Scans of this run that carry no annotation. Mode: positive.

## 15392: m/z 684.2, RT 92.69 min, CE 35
430.1	100
428.9	96
341.0	69
342.0	44
355.0	22
356.0	11
359.9	11
666.5	11
667.6	8
325.0	7
649.5	7
221.0	7
266.9	6
358.6	5
221.9	5
427.2	4
326.1	4
481.2	4
400.9	4
268.1	4
445.1	4
207.1	3
503.2	3
548.6	3
668.3	3
294.9	3
653.0	3
303.4	3

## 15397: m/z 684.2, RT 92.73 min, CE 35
429.0	100
430.1	72
340.9	53
342.1	37
355.1	24
356.0	13
250.9	7
266.9	6
666.8	6
358.9	5
268.0	5
446.1	5
325.0	5
642.9	5
281.2	4
490.0	4
445.0	4
625.3	3
513.8	3
631.3	3
359.7	3
644.0	3
488.9	3
551.4	3
221.1	3
521.3	2
294.9	2
467.4	2

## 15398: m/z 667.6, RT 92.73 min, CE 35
649.4	100
593.4	78
429.0	68
415.5	59
573.0	58
407.1	41
325.2	38
579.8	32
594.2	31
650.8	25
310.4	23
437.7	23
623.3	22
481.5	22
551.2	21
345.0	20
625.8	19
443.5	17
630.2	17
530.7	16
475.0	16
391.2	16
554.5	16
336.0	15
651.5	15
395.3	15
457.5	15
198.2	14

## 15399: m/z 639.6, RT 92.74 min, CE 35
621.4	100
389.3	67
406.8	34
611.5	22
387.0	21
371.2	14
335.0	12
287.1	11
607.3	10
388.3	8
200.9	7
622.1	7
620.7	7
453.0	5
327.4	5
333.5	5
479.1	4
605.3	4
509.4	4
425.1	4
593.4	4
612.4	4
401.2	4
368.4	4
249.2	4
533.5	4
297.3	4
221.1	3

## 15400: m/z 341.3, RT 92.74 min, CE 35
323.3	100
305.2	8
247.2	7
173.0	6
134.9	6
295.4	5
143.0	5
159.0	4
299.2	4
107.0	3
169.1	3
211.0	3
183.1	3
241.1	3
157.1	2
121.0	2
245.3	2
122.9	2
313.3	2
109.0	2
217.2	2

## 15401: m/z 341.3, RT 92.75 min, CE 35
325.2	100
307.2	7
123.0	5
326.2	4
108.9	4
249.3	3
301.2	3
327.0	3

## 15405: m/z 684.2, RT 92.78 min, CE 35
430.1	100
429.0	98
341.0	61
342.1	40
356.1	22
355.1	21
667.5	14
325.3	5
358.3	5
625.4	5
359.3	5
611.0	4
326.0	4
281.1	4
561.4	3
282.0	3
392.2	3
446.0	3
327.2	2
445.4	2
339.0	2
532.9	2
267.1	2

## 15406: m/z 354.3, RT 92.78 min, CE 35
313.1	100
331.1	41
336.3	12
295.1	5
110.8	3
330.1	2

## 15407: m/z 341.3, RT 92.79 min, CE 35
323.2	100
305.2	8
173.0	8
142.9	6
295.2	5
247.2	5
183.1	5
211.1	5
158.9	5
121.0	4
324.9	4
169.0	3
186.9	3
205.2	3
123.0	3
149.1	3
135.0	3
299.6	3
245.2	3
313.1	2
223.1	2

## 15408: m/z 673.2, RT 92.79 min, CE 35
655.5	100
654.2	44
622.7	33
609.1	27
461.3	21
636.6	19
605.8	17
567.8	17
410.3	16
414.1	15
501.4	14
303.1	13
626.8	13
321.4	12
481.1	12
656.1	11
566.8	11
588.3	11
315.9	11
601.5	11
482.0	10
572.6	10
621.9	10
367.2	9
330.4	9
591.2	9
293.2	9
571.3	8

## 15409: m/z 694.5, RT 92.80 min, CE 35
663.3	100
607.4	6

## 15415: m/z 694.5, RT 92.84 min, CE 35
663.3	100
607.4	7

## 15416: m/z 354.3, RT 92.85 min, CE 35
313.1	100
331.1	42
336.3	15
295.2	8
267.1	3
337.2	3
128.9	3
330.0	2

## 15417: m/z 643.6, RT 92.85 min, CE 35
626.5	100
336.5	65
459.5	58
335.4	57
351.0	56
627.4	43
485.5	37
410.5	35
307.5	33
402.7	30
424.9	29
474.8	26
616.8	25
370.5	24
603.7	24
559.7	24
609.3	24
500.5	23
434.7	23
309.2	23
483.0	22
511.8	21
630.3	20
595.2	20
513.8	20
308.3	19
607.7	18
354.3	18

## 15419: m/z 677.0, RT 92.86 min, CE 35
634.1	100
333.2	64
446.0	63
631.2	58
659.5	54
640.5	45
658.6	45
540.9	45
389.1	44
629.5	44
482.9	41
602.9	41
630.6	41
309.1	38
339.1	38
296.5	38
633.4	38
414.4	38
399.2	37
581.9	37
535.4	37
488.3	36
380.2	34
454.9	34
369.4	32
618.4	30
447.3	28
285.1	27

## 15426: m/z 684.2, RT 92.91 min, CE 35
429.0	100
341.1	49
355.2	12
267.1	7
325.1	7
358.5	7
445.0	5
665.4	5
666.3	4
281.0	4

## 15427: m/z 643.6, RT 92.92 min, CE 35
335.5	100
597.3	26
625.4	25
224.5	16
626.2	12
308.5	11
583.5	9
423.2	9
611.7	8
336.5	8
255.6	7
626.9	7
369.4	7
237.1	6
514.0	6
461.5	6
473.1	5
466.4	5
511.3	5
513.0	5
350.9	5
191.0	5
616.5	5
197.4	5
283.0	5
525.3	5
400.4	4
529.5	4

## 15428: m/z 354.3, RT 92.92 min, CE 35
313.1	100
331.1	37
336.2	22
295.3	6
337.4	3
267.0	3
128.9	2

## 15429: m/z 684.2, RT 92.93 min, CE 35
431.0	100
430.1	77
429.0	66
341.0	50
342.1	32
343.1	32
356.8	18
355.1	13
355.9	11
359.8	10
325.1	9
669.1	9
667.7	8
626.0	7
642.4	5
409.7	5
221.2	4
326.0	4
522.8	4
570.4	4
599.6	4
267.1	3
296.1	3
281.9	3
651.3	3
482.2	3
417.3	3
281.1	3

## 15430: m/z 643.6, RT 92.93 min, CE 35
567.1	100
626.2	86
336.5	68
598.1	55
609.0	52
458.3	49
635.7	45
337.3	41
595.6	31
472.4	29
369.2	28
512.8	28
586.1	27
469.2	27
590.9	26
373.2	23
225.2	22
602.0	21
577.2	20
335.7	19
293.3	19
454.5	18
533.0	18
627.3	18
306.4	17
303.3	17
599.7	17
365.6	15

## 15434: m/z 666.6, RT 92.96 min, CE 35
554.1	100
648.1	73
648.7	69
607.4	59
498.2	44
591.3	40
299.0	40
260.2	31
463.1	31
610.7	29
235.2	28
581.2	28
603.6	27
238.1	26
650.4	24
422.3	24
609.5	23
642.0	23
412.9	23
475.2	22
287.2	20
364.5	19
552.9	19
577.3	19
342.4	17
579.3	15
445.1	15
585.1	14

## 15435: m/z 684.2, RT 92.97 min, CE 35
428.9	100
341.1	41
355.1	13
325.1	7
445.1	6
358.9	5
251.0	4
280.8	4
267.0	3
625.5	3
665.5	3
220.9	2

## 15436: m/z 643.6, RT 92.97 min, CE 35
335.4	100
336.4	85
625.4	85
208.7	53
607.9	33
594.2	30
435.2	21
607.2	19
227.0	19
624.6	18
203.1	18
334.6	18
581.0	18
615.4	17
308.6	17
459.4	16
333.3	16
513.5	15
576.4	15
293.0	14
502.9	14
585.4	14
367.2	13
257.1	13
372.1	13
394.4	12
213.2	12
551.3	12

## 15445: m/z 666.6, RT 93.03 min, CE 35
648.6	100
630.9	54
429.3	46
534.2	43
335.1	42
605.8	38
634.0	33
554.5	32
462.3	27
610.2	27
330.0	26
617.1	23
647.7	23
638.6	21
571.4	21
376.7	20
635.4	20
553.1	20
625.3	20
311.3	19
211.3	19
603.1	18
520.0	17
632.0	17
254.9	16
307.3	16
508.3	15
396.0	15

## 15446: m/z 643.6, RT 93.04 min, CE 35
335.4	100
625.4	32
336.5	31
465.3	16
323.1	14
579.7	11
643.6	10
370.9	9
607.2	8
580.3	7
455.2	7
576.1	6
623.8	6
594.4	6
373.1	6
389.1	6
297.3	6
497.1	6
295.1	5
585.6	5
569.4	5
598.7	5
313.1	4
353.0	4
583.3	4
387.6	4
626.3	4
596.8	4

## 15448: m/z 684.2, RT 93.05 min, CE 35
429.0	100
341.0	45
355.1	16
325.0	8
358.3	4
267.0	4
221.0	4
489.0	3
281.0	3
251.1	3
666.5	2
610.6	2
445.0	2

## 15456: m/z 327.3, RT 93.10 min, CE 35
310.2	100
282.2	12
250.2	7
214.1	6
249.2	5
292.3	5
228.1	4
300.3	4
129.9	4
213.2	4
110.9	3
128.9	3
143.9	3
200.1	3
142.0	2
216.1	2
227.2	2
165.9	2
156.1	2

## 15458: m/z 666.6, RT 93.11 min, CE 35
649.7	100
383.5	46
535.4	43
649.0	43
429.1	32
632.5	31
618.7	31
407.0	29
650.3	27
439.2	26
469.3	26
635.3	25
549.3	25
479.4	24
321.4	24
601.3	23
506.5	23
477.5	22
327.1	22
605.3	22
575.1	20
462.7	19
495.2	18
301.3	18
373.4	18
625.4	17
519.5	16
415.4	16

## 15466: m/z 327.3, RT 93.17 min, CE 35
310.2	100
282.2	7
228.1	6
214.2	5
292.1	5
250.2	5
154.8	4
297.1	3
128.9	2
226.9	2
200.1	2
249.1	2
213.0	2

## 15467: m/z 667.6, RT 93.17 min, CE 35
649.5	100
429.1	48
387.1	47
419.2	42
618.3	36
650.6	33
607.3	33
519.4	29
611.5	27
600.4	25
551.2	24
340.9	24
621.5	24
465.4	24
561.6	23
439.5	22
357.3	20
255.1	20
337.3	19
644.3	18
399.3	18
257.1	17
624.5	17
302.3	16
291.4	16
545.2	15
609.5	15
415.6	15

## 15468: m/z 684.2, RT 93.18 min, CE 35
429.0	100
430.1	100
341.0	59
342.1	27
355.0	24
356.1	19
667.5	7
281.1	7
358.9	7
666.4	6
446.0	6
268.2	5
325.2	5
639.1	5
220.9	4
222.9	4
343.1	4
282.1	4
631.5	4
625.2	4
267.1	4
444.7	3
400.7	3
643.0	3
207.0	3
370.9	3
325.9	3
679.9	3

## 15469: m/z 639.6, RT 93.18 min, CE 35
389.3	100
621.5	92
611.7	43
371.4	41
369.2	18
406.1	16
333.4	15
391.2	14
407.1	14
427.2	14
335.3	14
485.3	13
370.6	12
516.2	12
631.2	12
337.2	11
363.4	10
417.3	10
515.2	10
387.4	9
563.3	9
435.1	9
597.9	8
239.2	8
331.1	8
295.1	7
567.1	7
419.4	7

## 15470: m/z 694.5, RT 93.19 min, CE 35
663.4	100
607.2	8

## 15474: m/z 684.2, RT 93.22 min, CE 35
429.0	100
430.0	69
341.1	50
342.0	32
358.5	9
355.2	8
267.1	6
281.0	6
356.1	5
625.1	5
326.1	4
666.9	4
651.3	4
654.2	4
249.1	4
359.6	4
325.2	3
269.0	3
667.7	2
597.5	2
221.2	2
265.2	2
251.1	2
282.1	2
489.9	2

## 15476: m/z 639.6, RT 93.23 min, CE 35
389.3	100
621.4	80
406.7	45
387.3	42
369.1	15
205.0	14
539.1	14
611.5	14
609.3	13
371.3	12
431.1	10
331.4	10
581.4	9
532.9	8
467.3	8
317.4	7
335.4	7
449.0	6
391.9	6
622.3	6
302.9	6
349.3	6
407.5	6
523.5	6
559.8	6
300.7	5
296.2	5
541.2	5

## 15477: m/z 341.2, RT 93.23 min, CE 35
323.2	100
247.2	7
305.3	5
168.9	5
187.0	5
172.9	4
121.1	4
143.0	4
159.0	4
325.1	4
135.0	3
299.1	3
295.1	3
266.9	3
107.0	2
149.0	2
113.0	2
117.0	2
245.3	2
156.9	2
251.3	2

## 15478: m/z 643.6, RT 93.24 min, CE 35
335.3	100
336.5	92
627.0	92
459.3	56
337.3	54
595.1	52
517.5	37
643.7	37
481.8	31
447.0	31
411.2	27
597.6	27
502.7	27
252.9	25
608.3	24
553.9	23
627.8	23
559.5	23
387.3	21
577.3	21
563.1	21
315.9	21
369.2	20
561.4	19
371.1	17
541.5	17
600.5	17
465.3	16

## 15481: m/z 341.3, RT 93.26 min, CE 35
323.2	100
173.1	11
305.3	8
134.9	7
143.0	6
325.1	5
247.2	5
120.9	5
295.3	4
267.0	4
112.9	4
159.0	4
187.0	3
299.2	3
245.3	3
109.0	3
145.1	3
169.1	3
183.1	3
155.1	2
251.0	2
157.0	2
195.0	2

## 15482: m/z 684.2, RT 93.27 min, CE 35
431.0	100
430.0	95
429.1	66
341.0	57
343.0	44
355.1	27
342.0	22
356.8	14
667.8	14
266.9	10
268.9	10
639.6	8
358.6	7
668.6	5
251.0	5
379.4	5
360.7	5
669.7	5
626.1	4
446.2	4
325.1	4
372.7	4
327.0	4
283.0	4
268.1	4
417.4	4
528.0	4
326.1	3

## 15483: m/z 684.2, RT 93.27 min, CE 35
429.0	100
430.1	79
341.0	64
342.1	28
355.1	19
356.2	11
267.1	7
295.0	7
625.9	5
358.7	5
221.2	4
385.1	4
326.0	3
324.9	3
446.1	3
207.0	3
667.3	3
666.6	3
650.5	3
255.1	3
537.5	2
228.7	2
281.1	2
642.9	2

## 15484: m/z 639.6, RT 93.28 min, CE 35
621.4	100
389.2	99
611.5	43
387.0	39
407.0	37
371.2	34
369.2	21
319.4	12
327.2	12
284.8	11
273.1	11
186.8	9
622.1	8
481.3	7
590.1	7
405.1	6
333.4	6
487.4	6
277.4	5
373.2	5
206.2	5
445.5	5
429.8	5
567.8	4
499.6	4
263.1	4
283.2	4
295.4	4

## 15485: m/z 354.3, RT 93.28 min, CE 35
313.2	100
331.0	43
336.3	11
295.2	6
267.1	4
337.1	2

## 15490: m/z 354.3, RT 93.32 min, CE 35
313.3	100
331.0	40
336.2	23
295.3	6
267.1	5
294.2	3
337.2	2

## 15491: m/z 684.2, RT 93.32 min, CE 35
431.0	100
430.2	68
429.0	52
341.0	51
343.1	43
342.1	36
356.1	13
355.0	10
636.6	9
268.3	9
667.7	9
277.0	8
357.1	8
571.4	8
325.1	7
358.6	6
371.1	6
326.8	5
325.9	5
359.8	5
267.0	5
281.1	5
221.2	4
639.9	4
601.3	4
525.4	4
668.6	4
433.0	4

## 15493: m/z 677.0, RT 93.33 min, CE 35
658.4	100
617.5	26
641.3	20
535.4	15
659.2	14
395.1	14
411.4	12
353.4	12
676.9	11
560.9	11
631.5	10
505.6	10
461.1	9
229.3	9
562.0	9
610.8	9
480.2	8
211.0	8
330.3	8
237.0	7
294.1	7
602.6	7
286.2	7
351.5	7
546.0	7
272.0	7
501.4	7
620.2	7

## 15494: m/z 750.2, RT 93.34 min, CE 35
732.5	100
381.1	39
731.3	38
664.7	34
561.4	33
405.4	30
579.4	29
689.3	28
717.4	27
690.5	27
519.4	27
498.0	26
705.4	26
510.0	24
665.6	24
228.3	22
569.0	22
334.4	21
715.6	21
551.2	20
663.4	19
346.1	18
489.4	18
535.4	18
254.0	15
392.3	15
693.6	14
301.1	14

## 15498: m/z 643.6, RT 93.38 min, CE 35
335.4	100
625.4	82
336.5	23
597.5	21
626.3	16
213.1	13
408.5	12
544.1	12
463.5	11
634.8	11
308.4	10
315.2	9
608.3	9
260.3	8
356.3	8
210.1	8
589.9	7
309.4	7
430.2	7
523.6	7
607.5	6
325.2	6
390.9	5
333.2	5
410.9	5
353.3	5
596.5	5
271.0	5

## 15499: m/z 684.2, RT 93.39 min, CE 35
428.9	100
341.1	50
355.1	19
325.0	5
281.1	4
665.8	4
266.9	3
358.2	3
666.6	2
251.1	2
358.9	2

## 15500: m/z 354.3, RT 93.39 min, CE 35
313.1	100
331.0	36
336.3	12
295.2	8
337.2	4

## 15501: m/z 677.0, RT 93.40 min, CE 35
659.4	100
658.4	87
547.3	34
640.6	30
610.2	28
426.2	28
636.0	28
642.6	21
609.1	21
641.3	21
595.0	20
422.4	20
617.2	17
481.0	17
627.4	17
277.7	16
444.9	14
383.6	14
519.2	14
545.5	14
575.2	13
633.3	13
398.2	12
645.4	12
336.4	11
293.0	11
401.4	11
489.7	10

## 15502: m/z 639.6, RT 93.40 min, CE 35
622.5	100
333.5	75
408.0	73
390.4	46
621.5	36
389.5	31
388.2	30
623.2	22
433.7	20
369.3	18
612.7	18
372.4	18
573.3	17
591.0	16
288.2	15
406.6	14
604.0	14
371.3	13
345.9	13
579.8	12
566.3	12
190.0	12
448.8	12
559.9	11
360.2	11
263.7	11
395.3	11
205.8	10

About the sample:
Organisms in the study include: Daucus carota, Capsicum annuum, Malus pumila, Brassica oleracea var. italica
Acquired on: LTQ-FT (Thermo Fisher Scientific)
Sample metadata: organism: Allium cepa; tissue: peeled bulb; isolate: KDRI2022_SE62_KP012
Title: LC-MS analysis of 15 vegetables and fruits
